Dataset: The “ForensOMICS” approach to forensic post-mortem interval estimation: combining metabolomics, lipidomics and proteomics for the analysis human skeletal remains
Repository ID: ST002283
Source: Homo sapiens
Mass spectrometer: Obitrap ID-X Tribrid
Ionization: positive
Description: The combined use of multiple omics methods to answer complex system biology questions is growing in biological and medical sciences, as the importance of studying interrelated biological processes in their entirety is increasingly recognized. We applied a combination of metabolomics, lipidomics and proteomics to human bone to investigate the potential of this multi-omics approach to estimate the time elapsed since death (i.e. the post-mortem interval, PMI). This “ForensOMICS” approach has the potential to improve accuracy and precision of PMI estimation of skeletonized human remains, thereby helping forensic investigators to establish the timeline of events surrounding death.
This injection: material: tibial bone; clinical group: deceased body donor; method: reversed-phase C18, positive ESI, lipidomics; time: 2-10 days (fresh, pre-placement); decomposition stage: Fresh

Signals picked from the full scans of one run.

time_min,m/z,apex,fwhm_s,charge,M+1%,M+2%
2.34,790.5906,1.5e6,6,-,-,-
2.34,507.2735,1.3e6,4,1,30,-
2.34,597.7530,1.2e6,6,3,106,-
2.34,508.1900,1.1e6,4,1,43,19
2.34,458.3497,1.1e6,5,1,18,-
2.34,910.1267,9.6e5,5,1,23,-
2.34,924.1422,9.4e5,3,-,-,-
2.34,612.7629,8.3e5,8,3,57,-
2.34,703.5421,7.6e5,12,-,-,-
2.34,931.6379,7.5e5,7,2,59,-
2.34,627.1040,7.2e5,8,3,89,-
2.34,880.6167,7.0e5,6,-,-,-
2.34,502.3406,6.9e5,4,-,-,-
2.34,536.4054,5.6e5,3,-,-,-
2.36,1169.8567,5.8e5,5,-,-,-
2.36,583.7464,5.6e5,10,-,-,-
2.37,556.4436,3.0e6,9,1,31,8
2.37,400.3441,2.4e6,5,1,21,-
2.37,843.5853,2.1e6,8,2,92,-
2.37,620.3693,1.8e6,6,1,29,13
2.37,583.0774,1.6e6,5,1,16,-
2.37,846.6529,1.4e6,4,1,52,-
2.37,888.1134,1.2e6,6,-,-,-
2.37,905.6980,9.8e5,9,-,-,-
2.37,789.6152,9.1e5,6,-,-,-
2.37,651.1228,7.3e5,3,-,-,-
2.37,909.6248,7.3e5,6,-,-,-
2.37,709.4483,6.8e5,3,-,-,-
2.37,1052.7689,6.5e5,6,-,-,-
2.37,878.6420,6.1e5,6,-,-,-
2.37,747.5684,6.0e5,11,-,-,-
2.38,821.5725,2.3e6,10,1,56,-
2.38,568.4021,1.2e6,10,3,112,-
2.38,554.0610,1.2e6,10,-,-,-
2.39,518.3235,3.8e6,6,1,33,-
2.39,498.3478,3.2e6,6,1,17,-
2.39,496.3855,7.4e5,12,-,-,-
2.41,822.0741,2.4e6,10,1,22,-
2.41,904.6949,1.4e6,11,-,-,-
2.42,426.3599,2.8e6,6,1,31,-
2.42,554.3953,6.8e5,8,-,-,-
2.43,799.5595,3.9e6,7,2,76,-
2.43,512.4174,3.1e6,8,1,29,5
2.43,539.0513,2.1e6,4,3,76,-
2.43,524.7104,1.9e6,4,-,-,-
2.43,553.7268,1.2e6,10,1,25,-
2.43,544.3391,1.2e6,6,1,31,-
2.43,757.0375,8.8e5,8,-,-,-
2.43,525.0449,7.8e5,4,-,-,-
2.43,469.3628,6.6e5,10,2,40,-
2.43,399.3600,6.5e5,4,-,-,-
2.44,576.3432,1.8e6,5,1,39,17
2.44,659.5152,9.0e5,18,1,32,-
2.46,1168.8524,1.0e6,5,-,-,-
2.47,468.3912,2.5e6,7,1,26,-
2.47,352.3225,1.3e6,5,1,20,-
2.47,402.3596,1.2e6,4,1,27,-
2.47,509.7006,9.9e5,5,3,77,-
2.47,584.4386,5.9e5,4,-,-,-
2.48,532.3167,1.4e6,6,-,-,-
2.48,713.0114,1.1e6,6,-,-,-
2.48,360.3638,6.2e5,4,-,-,-
2.48,356.3538,5.6e5,5,-,-,-
2.51,424.3651,1.4e6,13,1,27,-
2.51,808.5708,8.5e5,5,1,34,-
2.54,480.3466,1.8e6,6,1,25,-
2.54,456.2316,5.7e5,5,1,29,-
2.57,510.3570,1.6e6,6,1,28,-
2.57,480.3703,1.4e6,15,1,29,-
2.57,448.3650,1.1e6,5,1,19,-
2.57,420.3336,8.7e5,5,1,31,-
2.57,408.3700,8.6e5,7,1,29,-
2.57,363.3119,8.3e5,7,1,21,-
2.57,680.4750,7.6e5,7,-,-,-
2.57,478.3545,7.5e5,11,1,28,-
2.58,488.2907,1.4e6,5,1,27,-
2.60,666.1333,9.1e5,7,-,-,-
2.60,680.8085,5.9e5,8,-,-,-
2.61,582.2089,9.8e5,4,1,42,-
2.63,665.7987,6.1e5,9,-,-,-
2.64,546.4020,3.9e6,4,1,31,-
2.64,1184.8480,1.9e6,5,1,62,24
2.64,651.1234,1.1e6,9,3,98,-
2.64,945.6544,9.8e5,7,2,104,-
2.64,438.2997,9.2e5,6,1,27,-
2.64,364.3438,9.0e5,8,1,19,-
2.64,672.5283,7.9e5,9,1,39,-
2.64,989.6809,6.3e5,3,2,69,-
2.65,518.3708,1.2e6,5,-,-,-
2.66,967.6669,6.0e5,9,2,119,-
2.67,636.4484,1.1e6,7,3,112,-
2.67,523.3264,6.9e5,4,-,-,-
2.67,444.2649,6.4e5,5,1,31,-
2.68,621.7723,1.6e6,9,-,-,-
2.68,923.6406,1.2e6,10,-,-,-
2.70,1140.8219,1.9e6,7,1,68,25
2.72,622.1070,1.6e6,7,3,70,-
2.73,607.0969,2.4e6,8,3,81,-
2.73,1096.7956,2.3e6,6,1,70,-
2.73,592.4214,2.2e6,6,-,-,-
2.73,901.6277,2.0e6,6,2,100,-
2.73,924.1424,1.3e6,7,1,29,-
2.73,536.4052,1.2e6,6,-,-,-
2.73,584.4753,1.1e6,7,-,-,-
2.73,628.5014,8.9e5,7,1,31,-
2.73,428.3754,6.7e5,5,-,-,-
2.73,439.3842,6.4e5,10,-,-,-
2.76,568.4019,7.4e5,3,-,-,-
2.77,879.6141,3.9e6,6,2,95,-
2.77,577.7457,3.2e6,5,3,109,-
2.77,592.7559,2.6e6,7,3,63,-
2.77,546.3548,2.4e6,5,1,31,-
2.77,992.7468,2.1e6,3,-,-,-
2.77,1080.8004,1.9e6,3,1,57,15
2.77,1036.7733,1.6e6,6,1,73,-
2.77,821.5721,1.6e6,5,-,-,-
2.77,1124.8266,1.5e6,3,1,71,29
2.77,815.0797,1.2e6,9,-,-,-
2.77,422.3862,1.2e6,12,-,-,-
2.77,527.4367,1.1e6,14,-,-,-
2.77,834.6163,1.1e6,3,-,-,-
2.77,466.4122,1.0e6,10,1,27,-
2.77,924.6427,1.0e6,2,-,-,-
2.77,454.3911,7.8e5,5,-,-,-
2.77,665.4215,6.7e5,3,-,-,-
2.77,656.5330,6.7e5,5,-,-,-
2.77,797.5001,6.5e5,3,2,62,-
2.77,713.0120,6.3e5,3,-,-,-
2.77,753.4739,6.2e5,3,-,-,-
2.77,1185.8516,6.0e5,3,-,-,-
2.77,1098.8003,5.7e5,2,-,-,-
2.77,608.1004,5.6e5,10,-,-,-
2.78,563.4048,2.7e6,7,3,61,-
2.78,1168.8524,1.4e6,3,1,72,32
2.78,540.4488,1.2e6,7,1,36,-
2.81,563.0704,3.4e6,7,-,-,-
2.81,550.3884,9.6e5,6,1,48,-
2.82,491.3762,3.8e6,6,2,57,-
2.82,548.3951,3.2e6,9,3,97,-
2.82,964.7163,2.7e6,8,1,53,21
2.82,354.3383,1.3e6,5,-,-,-
2.82,378.3598,1.2e6,18,-,-,-
2.82,358.3695,9.3e5,5,1,31,-
2.82,399.3965,6.3e5,6,-,-,-
2.86,533.7197,3.5e6,6,3,59,-
2.86,430.3909,9.2e5,6,1,33,-
2.88,920.6898,2.4e6,7,1,49,18
2.88,482.3261,1.8e6,6,1,26,-
2.88,469.3628,1.6e6,7,-,-,-
2.88,771.0537,1.4e6,7,-,-,-
2.88,496.4229,1.1e6,21,-,-,-
2.91,519.0443,2.1e6,7,3,85,-
2.91,452.3965,1.3e6,8,1,23,-
2.91,528.4279,1.1e6,7,1,38,-
2.91,469.8644,8.1e5,8,-,-,-
2.92,876.6638,3.2e6,7,1,69,13
2.92,793.0668,1.1e6,8,-,-,-
2.92,761.5506,8.8e5,4,2,66,-
2.92,510.4381,7.0e5,9,1,35,-
2.92,601.4731,6.1e5,8,-,-,-
2.92,728.5904,5.9e5,8,-,-,-
2.92,552.6881,5.7e5,3,-,-,-
2.92,861.6718,5.6e5,10,-,-,-
2.92,598.0874,5.6e5,9,-,-,-
2.97,832.6376,3.1e6,5,1,47,-
2.97,431.3861,3.1e6,4,1,25,-
2.97,408.3702,1.1e6,9,1,21,-
2.97,717.5251,1.1e6,3,2,67,-
2.97,483.3779,9.0e5,29,-,-,-
2.97,739.5392,8.5e5,3,-,-,-
2.97,557.4466,6.3e5,14,-,-,-
2.97,628.4655,5.6e5,8,-,-,-
2.98,656.2280,7.7e5,5,-,-,-
2.98,684.5423,7.2e5,8,1,43,-
2.98,710.5583,6.8e5,9,-,-,-
2.98,539.3860,6.4e5,7,-,-,-
2.98,712.5736,6.4e5,9,-,-,-
2.98,629.1974,6.4e5,5,-,-,-
3.01,628.1963,1.1e6,5,-,-,-
3.02,788.6109,2.2e6,6,1,49,-
3.02,695.5120,6.4e5,7,-,-,-
3.06,510.3936,1.8e6,6,1,29,-
3.06,674.0005,5.9e5,5,-,-,-
3.09,744.5851,1.9e6,7,1,47,-
3.09,431.3860,1.8e6,6,-,-,-
3.10,698.5217,7.3e5,10,1,36,-
3.12,700.5592,1.9e6,5,1,49,-
3.12,887.6122,9.0e5,3,1,49,-
3.12,1009.7442,8.6e5,2,-,-,-
3.12,651.4857,8.4e5,7,2,60,-
3.12,524.4536,6.3e5,6,-,-,-
3.12,466.3309,6.0e5,6,1,41,-
3.12,575.4141,6.0e5,3,-,-,-
3.12,714.5162,5.9e5,12,-,-,-
3.12,1097.7989,5.8e5,3,-,-,-
3.12,790.5578,5.8e5,11,-,-,-
3.12,731.4614,5.7e5,5,-,-,-
3.12,610.4690,5.6e5,6,1,41,-
3.13,616.9615,1.1e6,8,-,-,-
3.15,546.4378,1.3e6,5,1,34,-
